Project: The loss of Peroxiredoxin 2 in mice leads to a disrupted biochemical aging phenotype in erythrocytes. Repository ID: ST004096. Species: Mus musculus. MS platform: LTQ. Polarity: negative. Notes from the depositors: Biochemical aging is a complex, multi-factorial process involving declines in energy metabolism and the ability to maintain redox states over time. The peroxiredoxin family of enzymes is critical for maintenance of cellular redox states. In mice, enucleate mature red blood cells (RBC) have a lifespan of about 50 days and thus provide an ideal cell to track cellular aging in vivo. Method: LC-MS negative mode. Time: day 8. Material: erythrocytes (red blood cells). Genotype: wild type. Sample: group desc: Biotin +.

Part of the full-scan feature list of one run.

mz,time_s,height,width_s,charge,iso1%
392.9,404,1.5e3,7,-,-
258.4,405,2.8e3,5,-,-
372.3,405,2.5e3,9,-,-
288.1,405,1.9e3,11,-,-
244.9,406,1.7e3,6,-,-
327.9,406,1.5e3,3,-,-
314.6,407,1.6e3,5,-,-
202.3,408,2.6e3,4,-,-
236.3,408,1.4e3,6,-,-
316.5,409,3.4e3,10,-,-
240.1,409,1.4e3,11,-,-
250.4,410,2.2e3,4,-,-
344.6,410,1.7e3,3,-,-
204.2,411,2.0e3,7,-,-
273.0,412,2.4e3,4,-,-
311.3,412,1.4e3,8,-,-
363.0,413,2.0e3,5,-,-
288.1,413,1.6e3,6,-,-
328.2,413,1.3e3,2,-,-
327.0,413,2.0e3,10,-,-
313.0,414,1.3e3,2,-,-
326.4,415,1.3e3,7,-,-
156.3,416,2.7e3,15,-,-
242.2,419,1.6e3,10,-,-
268.4,419,1.4e3,2,-,-
240.4,420,1.6e3,4,-,-
298.7,420,1.5e3,7,-,-
220.2,421,1.4e3,3,-,-
250.5,421,1.5e3,7,-,-
363.3,422,2.3e3,13,-,-
314.8,422,1.7e3,5,-,-
316.7,423,2.6e3,11,-,-
245.0,423,2.0e3,11,-,-
258.4,424,2.6e3,2,-,-
272.7,424,2.0e3,7,-,-
374.6,425,1.4e3,2,-,-
316.1,426,1.4e3,2,-,-
326.8,427,1.9e3,5,-,-
156.2,427,2.4e3,9,-,-
330.3,429,1.4e3,5,-,-
